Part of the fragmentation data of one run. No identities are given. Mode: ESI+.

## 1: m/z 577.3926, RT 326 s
mass=99.043, rel=4
mass=276.054, rel=4
mass=277.035, rel=4
mass=277.196, rel=5
mass=320.149, rel=4
mass=337.104, rel=10
mass=337.229, rel=4
mass=522.362, rel=4
mass=568.276, rel=6
mass=577.390, rel=100

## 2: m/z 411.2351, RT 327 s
mass=126.121, rel=14
mass=184.070, rel=22
mass=199.095, rel=15
mass=201.155, rel=14
mass=247.138, rel=14
mass=353.138, rel=16
mass=408.262, rel=17
mass=409.156, rel=17
mass=409.315, rel=34
mass=411.236, rel=100

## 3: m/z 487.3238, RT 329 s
mass=191.102, rel=7
mass=211.098, rel=8
mass=231.148, rel=7
mass=251.180, rel=8
mass=311.138, rel=7
mass=373.219, rel=8
mass=417.700, rel=8
mass=472.339, rel=7
mass=485.311, rel=17
mass=487.322, rel=100

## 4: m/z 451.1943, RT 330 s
mass=134.105, rel=8
mass=165.164, rel=8
mass=207.138, rel=8
mass=216.175, rel=10
mass=309.155, rel=8
mass=379.171, rel=29
mass=403.189, rel=9
mass=432.262, rel=8
mass=449.250, rel=16
mass=451.195, rel=100

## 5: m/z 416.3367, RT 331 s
mass=85.029, rel=11
mass=104.042, rel=7
mass=113.059, rel=8
mass=131.083, rel=6
mass=133.063, rel=13
mass=201.133, rel=8
mass=229.145, rel=9
mass=245.136, rel=7
mass=395.715, rel=7
mass=416.340, rel=100

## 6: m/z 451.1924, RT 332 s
mass=97.066, rel=21
mass=105.077, rel=20
mass=203.106, rel=20
mass=227.126, rel=36
mass=235.107, rel=26
mass=251.206, rel=23
mass=345.105, rel=23
mass=379.170, rel=37
mass=449.297, rel=25
mass=451.196, rel=100

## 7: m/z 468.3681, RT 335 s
mass=85.028, rel=13
mass=167.032, rel=6
mass=175.138, rel=15
mass=222.156, rel=6
mass=237.107, rel=10
mass=243.056, rel=8
mass=271.241, rel=8
mass=307.263, rel=11
mass=466.352, rel=7
mass=468.368, rel=100

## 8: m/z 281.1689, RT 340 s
mass=99.077, rel=12
mass=115.075, rel=11
mass=174.092, rel=21
mass=176.098, rel=12
mass=203.114, rel=35
mass=206.114, rel=11
mass=247.134, rel=14
mass=249.099, rel=21
mass=262.155, rel=12
mass=281.170, rel=100

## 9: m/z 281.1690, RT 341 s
mass=173.083, rel=27
mass=174.086, rel=38
mass=191.061, rel=41
mass=203.111, rel=28
mass=209.052, rel=21
mass=210.980, rel=20
mass=231.090, rel=24
mass=249.096, rel=22
mass=260.142, rel=33
mass=281.168, rel=100

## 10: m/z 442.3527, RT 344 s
mass=123.117, rel=9
mass=145.050, rel=17
mass=208.068, rel=9
mass=269.179, rel=10
mass=281.256, rel=12
mass=318.220, rel=10
mass=392.258, rel=9
mass=424.349, rel=10
mass=427.356, rel=10
mass=442.352, rel=100

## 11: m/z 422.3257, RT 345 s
mass=99.087, rel=15
mass=119.100, rel=17
mass=193.077, rel=15
mass=245.068, rel=16
mass=277.097, rel=13
mass=320.297, rel=47
mass=321.302, rel=15
mass=403.687, rel=13
mass=405.163, rel=14
mass=422.324, rel=100

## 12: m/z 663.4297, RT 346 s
mass=191.098, rel=9
mass=310.193, rel=7
mass=315.179, rel=7
mass=333.190, rel=7
mass=451.215, rel=8
mass=661.316, rel=11
mass=661.378, rel=11
mass=661.445, rel=9
mass=661.491, rel=8
mass=663.425, rel=100

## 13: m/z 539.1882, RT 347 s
mass=117.090, rel=9
mass=227.084, rel=7
mass=267.156, rel=8
mass=281.180, rel=8
mass=291.217, rel=11
mass=523.319, rel=7
mass=523.387, rel=12
mass=524.390, rel=8
mass=537.330, rel=12
mass=539.189, rel=100

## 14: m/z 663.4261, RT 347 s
mass=177.131, rel=18
mass=199.135, rel=17
mass=211.110, rel=20
mass=312.179, rel=16
mass=586.334, rel=16
mass=618.815, rel=17
mass=653.297, rel=17
mass=661.390, rel=19
mass=661.468, rel=22
mass=663.424, rel=100

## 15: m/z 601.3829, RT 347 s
mass=149.130, rel=27
mass=189.163, rel=27
mass=254.118, rel=27
mass=331.184, rel=62
mass=393.285, rel=28
mass=453.317, rel=36
mass=471.325, rel=100
mass=472.335, rel=29
mass=583.378, rel=31
mass=599.344, rel=36

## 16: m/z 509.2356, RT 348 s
mass=82.952, rel=16
mass=107.086, rel=15
mass=133.104, rel=15
mass=251.128, rel=14
mass=437.215, rel=55
mass=454.324, rel=16
mass=493.123, rel=14
mass=507.296, rel=21
mass=507.483, rel=16
mass=509.235, rel=100

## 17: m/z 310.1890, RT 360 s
mass=174.089, rel=10
mass=191.056, rel=10
mass=192.058, rel=13
mass=203.110, rel=30
mass=209.066, rel=9
mass=232.134, rel=13
mass=233.132, rel=8
mass=249.104, rel=11
mass=289.134, rel=9
mass=310.188, rel=100

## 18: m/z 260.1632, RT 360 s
mass=114.986, rel=21
mass=145.075, rel=23
mass=174.090, rel=46
mass=203.112, rel=25
mass=205.097, rel=25
mass=219.124, rel=23
mass=231.088, rel=31
mass=231.135, rel=41
mass=251.167, rel=29
mass=260.162, rel=100

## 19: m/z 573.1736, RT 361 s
mass=207.159, rel=6
mass=249.108, rel=6
mass=313.207, rel=6
mass=365.142, rel=6
mass=411.023, rel=5
mass=418.119, rel=7
mass=451.134, rel=8
mass=539.343, rel=7
mass=556.342, rel=5
mass=573.171, rel=100

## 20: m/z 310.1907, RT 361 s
mass=133.021, rel=49
mass=155.112, rel=39
mass=171.100, rel=39
mass=174.085, rel=62
mass=205.057, rel=34
mass=249.097, rel=52
mass=250.102, rel=36
mass=265.088, rel=37
mass=308.341, rel=35
mass=310.190, rel=100

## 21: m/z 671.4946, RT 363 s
mass=117.091, rel=14
mass=131.107, rel=100
mass=175.134, rel=15
mass=189.147, rel=44
mass=207.158, rel=16
mass=247.190, rel=16
mass=327.254, rel=14
mass=365.130, rel=20
mass=669.416, rel=17
mass=671.490, rel=23

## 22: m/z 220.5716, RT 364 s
mass=105.034, rel=20
mass=161.097, rel=100
mass=162.066, rel=13
mass=162.100, rel=27
mass=164.982, rel=8
mass=175.113, rel=17
mass=191.005, rel=8
mass=197.010, rel=8
mass=203.109, rel=26
mass=215.024, rel=15

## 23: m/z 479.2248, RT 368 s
mass=117.092, rel=6
mass=173.153, rel=9
mass=227.135, rel=6
mass=300.212, rel=8
mass=315.201, rel=7
mass=335.194, rel=5
mass=407.200, rel=23
mass=408.210, rel=8
mass=477.293, rel=7
mass=479.226, rel=100

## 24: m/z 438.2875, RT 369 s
mass=117.087, rel=30
mass=285.145, rel=36
mass=309.671, rel=30
mass=321.137, rel=29
mass=341.267, rel=33
mass=401.164, rel=35
mass=419.175, rel=83
mass=436.201, rel=95
mass=436.336, rel=56
mass=438.286, rel=100

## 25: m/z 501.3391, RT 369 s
mass=154.080, rel=6
mass=177.115, rel=5
mass=228.205, rel=5
mass=231.169, rel=5
mass=271.196, rel=5
mass=441.255, rel=5
mass=449.269, rel=5
mass=482.386, rel=5
mass=499.324, rel=6
mass=501.338, rel=100

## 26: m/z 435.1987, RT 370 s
mass=117.095, rel=6
mass=159.144, rel=6
mass=239.146, rel=6
mass=240.991, rel=6
mass=363.175, rel=16
mass=364.185, rel=6
mass=419.178, rel=31
mass=420.710, rel=7
mass=433.264, rel=9
mass=435.200, rel=100

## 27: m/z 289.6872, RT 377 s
mass=174.092, rel=41
mass=183.093, rel=24
mass=202.111, rel=28
mass=203.111, rel=50
mass=231.086, rel=37
mass=235.207, rel=24
mass=260.163, rel=53
mass=265.133, rel=26
mass=287.112, rel=29
mass=289.691, rel=100

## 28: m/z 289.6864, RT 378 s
mass=145.070, rel=21
mass=153.066, rel=17
mass=154.068, rel=18
mass=174.090, rel=76
mass=183.091, rel=21
mass=203.112, rel=70
mass=232.131, rel=29
mass=249.090, rel=23
mass=249.114, rel=17
mass=289.689, rel=100

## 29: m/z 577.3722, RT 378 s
mass=109.101, rel=13
mass=133.104, rel=15
mass=139.074, rel=13
mass=183.099, rel=12
mass=213.155, rel=12
mass=289.181, rel=12
mass=376.204, rel=13
mass=575.279, rel=34
mass=575.369, rel=24
mass=577.370, rel=100

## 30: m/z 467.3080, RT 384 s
mass=186.119, rel=9
mass=213.147, rel=9
mass=227.064, rel=8
mass=247.076, rel=8
mass=283.178, rel=8
mass=398.254, rel=8
mass=451.367, rel=11
mass=465.291, rel=10
mass=465.328, rel=13
mass=467.310, rel=100

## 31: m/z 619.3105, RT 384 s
mass=261.170, rel=18
mass=319.227, rel=18
mass=341.206, rel=18
mass=451.298, rel=21
mass=515.369, rel=21
mass=539.349, rel=20
mass=617.183, rel=23
mass=617.340, rel=22
mass=617.431, rel=26
mass=619.312, rel=100

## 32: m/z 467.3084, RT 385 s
mass=99.041, rel=19
mass=109.103, rel=22
mass=117.092, rel=35
mass=232.133, rel=18
mass=254.140, rel=20
mass=281.154, rel=18
mass=290.252, rel=19
mass=465.310, rel=49
mass=465.339, rel=19
mass=467.310, rel=100

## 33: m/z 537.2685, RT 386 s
mass=81.032, rel=38
mass=115.110, rel=45
mass=117.092, rel=83
mass=159.140, rel=29
mass=173.154, rel=83
mass=175.133, rel=50
mass=231.195, rel=46
mass=233.176, rel=30
mass=535.310, rel=30
mass=537.266, rel=100

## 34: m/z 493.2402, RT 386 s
mass=221.115, rel=6
mass=232.178, rel=4
mass=241.219, rel=4
mass=349.203, rel=5
mass=359.679, rel=4
mass=421.217, rel=24
mass=422.215, rel=6
mass=423.273, rel=4
mass=457.377, rel=3
mass=493.242, rel=100

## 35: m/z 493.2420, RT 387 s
mass=151.108, rel=2
mass=164.116, rel=2
mass=208.120, rel=2
mass=253.175, rel=2
mass=349.200, rel=2
mass=363.175, rel=2
mass=421.217, rel=14
mass=422.218, rel=6
mass=490.311, rel=2
mass=493.241, rel=100

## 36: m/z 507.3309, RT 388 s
mass=113.095, rel=14
mass=133.087, rel=20
mass=289.173, rel=15
mass=425.197, rel=15
mass=441.170, rel=15
mass=443.168, rel=18
mass=464.197, rel=14
mass=491.361, rel=16
mass=505.347, rel=21
mass=507.326, rel=100

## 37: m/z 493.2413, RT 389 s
mass=151.112, rel=10
mass=189.113, rel=8
mass=421.222, rel=11
mass=422.228, rel=8
mass=479.358, rel=7
mass=490.310, rel=10
mass=490.818, rel=7
mass=491.301, rel=8
mass=491.342, rel=8
mass=493.241, rel=100

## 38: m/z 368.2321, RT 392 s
mass=155.115, rel=12
mass=174.088, rel=17
mass=191.060, rel=16
mass=203.111, rel=51
mass=231.091, rel=10
mass=232.131, rel=28
mass=249.103, rel=18
mass=289.115, rel=12
mass=347.173, rel=13
mass=368.234, rel=100

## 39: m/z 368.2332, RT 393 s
mass=89.058, rel=23
mass=163.150, rel=18
mass=174.093, rel=26
mass=202.104, rel=22
mass=203.107, rel=19
mass=206.145, rel=17
mass=232.135, rel=17
mass=249.110, rel=20
mass=339.705, rel=19
mass=368.230, rel=100

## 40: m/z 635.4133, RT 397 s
mass=211.098, rel=8
mass=272.121, rel=8
mass=287.199, rel=9
mass=318.675, rel=10
mass=351.187, rel=8
mass=351.272, rel=9
mass=388.155, rel=10
mass=402.201, rel=8
mass=491.297, rel=9
mass=635.419, rel=100

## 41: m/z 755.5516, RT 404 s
mass=99.082, rel=29
mass=115.076, rel=10
mass=157.122, rel=100
mass=158.126, rel=10
mass=175.131, rel=9
mass=215.165, rel=32
mass=233.173, rel=13
mass=273.206, rel=19
mass=291.217, rel=8
mass=755.554, rel=17

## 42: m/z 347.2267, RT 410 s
mass=145.076, rel=6
mass=173.048, rel=10
mass=174.090, rel=8
mass=203.111, rel=30
mass=231.091, rel=10
mass=232.133, rel=20
mass=249.096, rel=12
mass=307.143, rel=7
mass=329.160, rel=9
mass=347.229, rel=100

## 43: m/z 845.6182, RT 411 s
mass=117.091, rel=26
mass=131.106, rel=100
mass=133.092, rel=22
mass=189.147, rel=76
mass=233.172, rel=25
mass=247.190, rel=24
mass=266.172, rel=20
mass=478.670, rel=21
mass=503.322, rel=25
mass=845.609, rel=28

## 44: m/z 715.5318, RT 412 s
mass=101.093, rel=28
mass=115.112, rel=72
mass=173.155, rel=92
mass=174.160, rel=28
mass=175.134, rel=21
mass=231.197, rel=83
mass=249.207, rel=36
mass=290.242, rel=19
mass=655.497, rel=100
mass=656.509, rel=54

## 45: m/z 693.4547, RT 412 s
mass=155.056, rel=3
mass=203.095, rel=4
mass=233.047, rel=3
mass=235.123, rel=3
mass=347.219, rel=3
mass=356.211, rel=9
mass=373.228, rel=3
mass=533.330, rel=3
mass=598.318, rel=5
mass=693.456, rel=100

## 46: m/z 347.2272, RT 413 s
mass=189.071, rel=3
mass=203.109, rel=22
mass=231.090, rel=4
mass=232.129, rel=7
mass=261.151, rel=5
mass=273.127, rel=3
mass=289.135, rel=4
mass=307.143, rel=6
mass=318.203, rel=4
mass=347.229, rel=100

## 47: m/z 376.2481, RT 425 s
mass=173.046, rel=9
mass=203.115, rel=20
mass=209.071, rel=11
mass=231.094, rel=9
mass=232.136, rel=10
mass=261.155, rel=12
mass=271.119, rel=7
mass=289.131, rel=14
mass=347.170, rel=10
mass=376.249, rel=100

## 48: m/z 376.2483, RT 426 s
mass=174.087, rel=13
mass=203.114, rel=13
mass=232.131, rel=13
mass=249.098, rel=10
mass=289.132, rel=13
mass=290.139, rel=10
mass=307.136, rel=13
mass=347.171, rel=11
mass=347.234, rel=11
mass=376.246, rel=100

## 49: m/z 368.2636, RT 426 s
mass=115.111, rel=43
mass=117.092, rel=100
mass=136.107, rel=26
mass=173.152, rel=63
mass=175.131, rel=59
mass=185.133, rel=19
mass=231.196, rel=24
mass=233.175, rel=27
mass=273.150, rel=20
mass=292.225, rel=18

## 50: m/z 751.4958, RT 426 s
mass=115.114, rel=5
mass=203.088, rel=3
mass=247.053, rel=3
mass=385.237, rel=14
mass=385.728, rel=6
mass=386.235, rel=4
mass=387.225, rel=4
mass=539.260, rel=4
mass=597.318, rel=6
mass=751.494, rel=100

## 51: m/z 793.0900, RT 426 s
mass=101.095, rel=18
mass=115.078, rel=28
mass=115.111, rel=61
mass=117.091, rel=100
mass=173.153, rel=85
mass=175.132, rel=57
mass=231.192, rel=46
mass=233.173, rel=48
mass=291.216, rel=15
mass=349.257, rel=18

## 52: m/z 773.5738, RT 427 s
mass=115.111, rel=30
mass=173.153, rel=100
mass=174.156, rel=16
mass=191.167, rel=13
mass=231.194, rel=38
mass=233.176, rel=11
mass=249.206, rel=37
mass=347.278, rel=11
mass=713.537, rel=67
mass=714.540, rel=19

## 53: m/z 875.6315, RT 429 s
mass=85.102, rel=14
mass=89.059, rel=14
mass=133.087, rel=22
mass=134.087, rel=14
mass=177.110, rel=30
mass=251.041, rel=14
mass=265.169, rel=19
mass=351.206, rel=14
mass=418.355, rel=14
mass=875.629, rel=100

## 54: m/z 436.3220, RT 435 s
mass=99.081, rel=33
mass=115.076, rel=28
mass=117.091, rel=100
mass=133.087, rel=11
mass=157.122, rel=42
mass=175.133, rel=77
mass=233.175, rel=26
mass=291.219, rel=14
mass=349.259, rel=15
mass=367.261, rel=11

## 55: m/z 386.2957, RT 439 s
mass=101.098, rel=8
mass=115.076, rel=10
mass=115.113, rel=29
mass=116.116, rel=9
mass=117.091, rel=100
mass=118.095, rel=10
mass=173.153, rel=19
mass=175.133, rel=55
mass=233.174, rel=44
mass=291.217, rel=15

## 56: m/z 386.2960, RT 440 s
mass=115.074, rel=9
mass=115.113, rel=32
mass=117.091, rel=100
mass=118.095, rel=8
mass=173.154, rel=14
mass=175.132, rel=51
mass=176.136, rel=14
mass=233.175, rel=23
mass=291.217, rel=8
mass=309.227, rel=6

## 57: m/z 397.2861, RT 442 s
mass=101.095, rel=14
mass=115.112, rel=53
mass=117.092, rel=100
mass=118.094, rel=16
mass=173.153, rel=32
mass=175.132, rel=55
mass=233.174, rel=48
mass=234.178, rel=10
mass=291.218, rel=11
mass=349.259, rel=10

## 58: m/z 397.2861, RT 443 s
mass=81.030, rel=20
mass=101.096, rel=20
mass=115.074, rel=17
mass=115.112, rel=59
mass=117.091, rel=100
mass=173.153, rel=50
mass=175.132, rel=66
mass=176.136, rel=13
mass=231.197, rel=13
mass=233.173, rel=36

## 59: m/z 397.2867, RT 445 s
mass=115.112, rel=75
mass=117.091, rel=65
mass=173.153, rel=100
mass=175.134, rel=55
mass=231.160, rel=27
mass=233.172, rel=44
mass=291.214, rel=31
mass=349.254, rel=38
mass=367.273, rel=19
mass=371.237, rel=24

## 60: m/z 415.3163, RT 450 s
mass=99.080, rel=11
mass=101.096, rel=13
mass=115.111, rel=31
mass=117.091, rel=100
mass=118.094, rel=9
mass=173.152, rel=25
mass=175.133, rel=56
mass=176.138, rel=12
mass=233.173, rel=29
mass=291.217, rel=16

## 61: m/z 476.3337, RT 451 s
mass=81.031, rel=24
mass=99.080, rel=65
mass=115.073, rel=28
mass=117.090, rel=76
mass=157.122, rel=100
mass=175.132, rel=90
mass=215.165, rel=29
mass=233.174, rel=71
mass=273.210, rel=20
mass=291.214, rel=33

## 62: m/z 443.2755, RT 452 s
mass=115.109, rel=35
mass=116.115, rel=28
mass=152.103, rel=22
mass=211.027, rel=25
mass=291.089, rel=24
mass=304.105, rel=38
mass=307.102, rel=33
mass=365.142, rel=29
mass=423.176, rel=33
mass=443.275, rel=100

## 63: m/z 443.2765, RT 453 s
mass=115.112, rel=29
mass=189.006, rel=50
mass=193.019, rel=47
mass=247.049, rel=32
mass=249.038, rel=30
mass=249.060, rel=66
mass=309.029, rel=33
mass=422.859, rel=29
mass=423.185, rel=38
mass=443.277, rel=100

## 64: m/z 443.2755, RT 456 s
mass=115.111, rel=50
mass=118.944, rel=33
mass=189.006, rel=45
mass=209.022, rel=43
mass=232.114, rel=34
mass=247.043, rel=35
mass=248.049, rel=43
mass=249.054, rel=33
mass=251.061, rel=43
mass=443.277, rel=100

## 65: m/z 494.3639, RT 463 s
mass=99.081, rel=77
mass=117.093, rel=100
mass=157.125, rel=35
mass=157.205, rel=27
mass=159.136, rel=26
mass=175.131, rel=48
mass=233.174, rel=56
mass=234.182, rel=19
mass=291.219, rel=43
mass=473.780, rel=20

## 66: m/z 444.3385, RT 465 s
mass=101.096, rel=6
mass=115.075, rel=9
mass=115.112, rel=38
mass=117.091, rel=100
mass=118.094, rel=5
mass=173.153, rel=23
mass=175.133, rel=52
mass=176.137, rel=5
mass=233.175, rel=23
mass=291.217, rel=6

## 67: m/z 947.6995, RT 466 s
mass=115.111, rel=48
mass=173.153, rel=67
mass=174.154, rel=27
mass=175.131, rel=30
mass=231.195, rel=85
mass=289.241, rel=22
mass=291.215, rel=21
mass=347.277, rel=27
mass=887.660, rel=100
mass=888.669, rel=43

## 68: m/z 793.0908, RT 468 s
mass=101.097, rel=16
mass=115.075, rel=14
mass=115.112, rel=73
mass=117.091, rel=100
mass=173.154, rel=91
mass=175.133, rel=53
mass=231.197, rel=17
mass=233.175, rel=31
mass=291.215, rel=42
mass=349.260, rel=14

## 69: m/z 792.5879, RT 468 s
mass=101.097, rel=16
mass=115.076, rel=10
mass=115.112, rel=72
mass=117.091, rel=59
mass=173.154, rel=100
mass=175.133, rel=54
mass=231.195, rel=22
mass=233.175, rel=39
mass=291.216, rel=12
mass=349.257, rel=12

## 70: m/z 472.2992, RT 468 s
mass=115.112, rel=61
mass=117.094, rel=34
mass=173.152, rel=55
mass=211.029, rel=29
mass=248.049, rel=26
mass=249.068, rel=32
mass=251.059, rel=84
mass=263.068, rel=36
mass=470.796, rel=50
mass=472.298, rel=100

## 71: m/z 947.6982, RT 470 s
mass=115.112, rel=34
mass=173.154, rel=100
mass=191.166, rel=22
mass=231.197, rel=39
mass=249.206, rel=26
mass=289.236, rel=34
mass=307.250, rel=30
mass=523.377, rel=20
mass=887.664, rel=36
mass=888.669, rel=33

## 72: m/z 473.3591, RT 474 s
mass=101.097, rel=8
mass=115.077, rel=8
mass=115.113, rel=43
mass=117.092, rel=100
mass=118.095, rel=6
mass=173.154, rel=28
mass=175.133, rel=61
mass=176.137, rel=6
mass=233.176, rel=25
mass=291.218, rel=8

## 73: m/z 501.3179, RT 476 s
mass=115.112, rel=29
mass=173.154, rel=24
mass=189.007, rel=29
mass=191.022, rel=28
mass=193.022, rel=22
mass=247.051, rel=34
mass=249.044, rel=24
mass=249.065, rel=29
mass=307.103, rel=26
mass=501.325, rel=100

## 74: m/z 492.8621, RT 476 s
mass=115.112, rel=100
mass=116.116, rel=29
mass=117.092, rel=25
mass=173.154, rel=95
mass=233.178, rel=42
mass=243.175, rel=29
mass=273.194, rel=26
mass=290.684, rel=26
mass=313.202, rel=27
mass=331.242, rel=23

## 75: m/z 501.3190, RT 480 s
mass=115.111, rel=58
mass=173.154, rel=24
mass=190.997, rel=24
mass=249.058, rel=23
mass=283.178, rel=20
mass=291.213, rel=21
mass=307.102, rel=28
mass=347.132, rel=21
mass=367.148, rel=25
mass=501.317, rel=100

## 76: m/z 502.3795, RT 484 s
mass=99.080, rel=9
mass=115.076, rel=13
mass=115.112, rel=63
mass=117.091, rel=100
mass=118.095, rel=12
mass=173.154, rel=31
mass=175.133, rel=64
mass=233.175, rel=30
mass=291.216, rel=15
mass=407.302, rel=9

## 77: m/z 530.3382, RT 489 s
mass=115.112, rel=49
mass=117.095, rel=30
mass=173.150, rel=44
mass=174.065, rel=24
mass=193.017, rel=24
mass=209.041, rel=37
mass=233.075, rel=24
mass=248.061, rel=27
mass=251.064, rel=56
mass=530.338, rel=100

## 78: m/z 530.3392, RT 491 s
mass=115.111, rel=64
mass=117.092, rel=22
mass=173.154, rel=25
mass=174.159, rel=27
mass=176.133, rel=23
mass=191.018, rel=34
mass=247.052, rel=43
mass=249.057, rel=40
mass=289.107, rel=25
mass=530.340, rel=100

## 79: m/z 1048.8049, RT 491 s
mass=115.112, rel=32
mass=173.155, rel=21
mass=175.135, rel=15
mass=204.092, rel=15
mass=207.019, rel=12
mass=231.195, rel=28
mass=713.422, rel=13
mass=1043.723, rel=14
mass=1045.722, rel=25
mass=1048.809, rel=100

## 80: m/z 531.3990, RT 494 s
mass=101.097, rel=20
mass=115.076, rel=25
mass=115.112, rel=75
mass=117.091, rel=100
mass=173.154, rel=50
mass=175.134, rel=73
mass=176.138, rel=18
mass=231.198, rel=13
mass=233.175, rel=48
mass=291.216, rel=22

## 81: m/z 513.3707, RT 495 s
mass=101.098, rel=26
mass=115.075, rel=16
mass=115.113, rel=86
mass=117.092, rel=100
mass=173.154, rel=97
mass=174.158, rel=17
mass=175.134, rel=54
mass=233.175, rel=45
mass=291.218, rel=20
mass=349.261, rel=14

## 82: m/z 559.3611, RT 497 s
mass=117.089, rel=45
mass=161.011, rel=19
mass=175.136, rel=23
mass=209.041, rel=18
mass=233.168, rel=26
mass=247.045, rel=20
mass=249.065, rel=23
mass=307.111, rel=22
mass=347.124, rel=23
mass=559.361, rel=100

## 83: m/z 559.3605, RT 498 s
mass=115.112, rel=45
mass=117.091, rel=54
mass=173.158, rel=46
mass=247.045, rel=48
mass=249.047, rel=40
mass=249.075, rel=40
mass=365.128, rel=32
mass=423.190, rel=33
mass=424.189, rel=34
mass=559.360, rel=100

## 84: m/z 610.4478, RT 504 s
mass=99.082, rel=51
mass=115.076, rel=34
mass=117.091, rel=94
mass=118.096, rel=16
mass=157.122, rel=100
mass=175.133, rel=44
mass=215.165, rel=15
mass=233.176, rel=62
mass=291.218, rel=20
mass=349.258, rel=17

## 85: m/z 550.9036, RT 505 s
mass=101.098, rel=20
mass=115.112, rel=100
mass=117.091, rel=73
mass=173.153, rel=98
mass=175.135, rel=40
mass=214.157, rel=19
mass=231.192, rel=23
mass=233.178, rel=35
mass=291.215, rel=24
mass=407.304, rel=24

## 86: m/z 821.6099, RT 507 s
mass=101.097, rel=14
mass=115.074, rel=18
mass=115.113, rel=82
mass=117.091, rel=52
mass=173.153, rel=100
mass=175.133, rel=52
mass=231.194, rel=21
mass=233.174, rel=19
mass=291.215, rel=24
mass=349.257, rel=16

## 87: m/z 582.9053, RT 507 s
mass=81.031, rel=16
mass=115.113, rel=53
mass=117.091, rel=33
mass=173.155, rel=47
mass=231.195, rel=36
mass=291.220, rel=27
mass=455.326, rel=17
mass=576.357, rel=15
mass=580.402, rel=23
mass=582.905, rel=100

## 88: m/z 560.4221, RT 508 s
mass=101.097, rel=9
mass=115.076, rel=6
mass=115.113, rel=68
mass=117.092, rel=100
mass=173.154, rel=57
mass=174.156, rel=8
mass=175.134, rel=68
mass=176.137, rel=8
mass=233.176, rel=34
mass=291.217, rel=14

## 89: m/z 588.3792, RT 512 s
mass=115.112, rel=39
mass=160.976, rel=20
mass=161.009, rel=20
mass=175.134, rel=22
mass=209.028, rel=22
mass=247.043, rel=31
mass=307.107, rel=21
mass=423.195, rel=25
mass=481.239, rel=28
mass=588.384, rel=100

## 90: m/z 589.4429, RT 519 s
mass=115.076, rel=8
mass=115.112, rel=66
mass=117.092, rel=100
mass=173.154, rel=74
mass=175.134, rel=71
mass=176.137, rel=12
mass=231.196, rel=11
mass=233.175, rel=39
mass=234.180, rel=7
mass=291.218, rel=14

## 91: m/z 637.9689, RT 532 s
mass=101.097, rel=36
mass=115.076, rel=28
mass=115.112, rel=56
mass=117.093, rel=68
mass=137.043, rel=26
mass=173.153, rel=100
mass=231.198, rel=68
mass=233.171, rel=36
mass=505.340, rel=26
mass=629.952, rel=34

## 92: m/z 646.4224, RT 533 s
mass=101.093, rel=36
mass=115.110, rel=62
mass=117.091, rel=100
mass=173.155, rel=54
mass=175.099, rel=30
mass=191.021, rel=46
mass=233.177, rel=62
mass=247.048, rel=41
mass=423.192, rel=39
mass=646.424, rel=84

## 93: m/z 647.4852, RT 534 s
mass=101.097, rel=19
mass=115.113, rel=53
mass=117.092, rel=100
mass=159.138, rel=16
mass=173.155, rel=88
mass=174.159, rel=17
mass=175.134, rel=69
mass=231.197, rel=23
mass=233.174, rel=42
mass=349.261, rel=21

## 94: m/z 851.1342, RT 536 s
mass=115.112, rel=45
mass=117.090, rel=49
mass=135.102, rel=31
mass=173.153, rel=100
mass=233.180, rel=37
mass=291.228, rel=36
mass=349.258, rel=69
mass=407.269, rel=31
mass=465.346, rel=44
mass=523.403, rel=34

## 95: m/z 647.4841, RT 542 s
mass=101.096, rel=23
mass=115.076, rel=24
mass=115.112, rel=73
mass=117.092, rel=100
mass=118.095, rel=20
mass=173.154, rel=83
mass=175.133, rel=84
mass=233.175, rel=40
mass=291.217, rel=21
mass=349.258, rel=15

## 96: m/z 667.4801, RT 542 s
mass=115.109, rel=50
mass=117.091, rel=48
mass=155.108, rel=33
mass=173.154, rel=100
mass=175.130, rel=32
mass=233.168, rel=39
mass=301.217, rel=32
mass=505.335, rel=42
mass=582.420, rel=33
mass=659.463, rel=44

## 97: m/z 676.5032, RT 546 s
mass=101.097, rel=15
mass=115.076, rel=12
mass=115.112, rel=43
mass=117.091, rel=100
mass=173.154, rel=55
mass=174.158, rel=12
mass=175.132, rel=68
mass=231.197, rel=13
mass=233.175, rel=46
mass=291.218, rel=20

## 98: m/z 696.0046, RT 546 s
mass=81.033, rel=45
mass=117.090, rel=65
mass=173.152, rel=74
mass=191.162, rel=42
mass=307.247, rel=68
mass=330.244, rel=44
mass=693.450, rel=45
mass=693.534, rel=87
mass=694.027, rel=47
mass=696.008, rel=100

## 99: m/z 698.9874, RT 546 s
mass=115.112, rel=17
mass=173.156, rel=37
mass=174.149, rel=33
mass=235.186, rel=18
mass=272.197, rel=20
mass=338.228, rel=18
mass=423.352, rel=21
mass=696.011, rel=32
mass=696.518, rel=23
mass=698.984, rel=100

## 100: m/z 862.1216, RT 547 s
mass=101.097, rel=29
mass=115.113, rel=62
mass=117.091, rel=86
mass=149.151, rel=19
mass=173.153, rel=100
mass=174.158, rel=45
mass=175.131, rel=44
mass=231.191, rel=25
mass=232.197, rel=24
mass=233.179, rel=44

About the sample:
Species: Homo sapiens
Acquired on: maXis
Material: skin swab, armpit
Time: Week 8
Method: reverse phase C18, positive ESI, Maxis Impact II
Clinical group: healthy
Dataset: Lululemon clothes study
Accession: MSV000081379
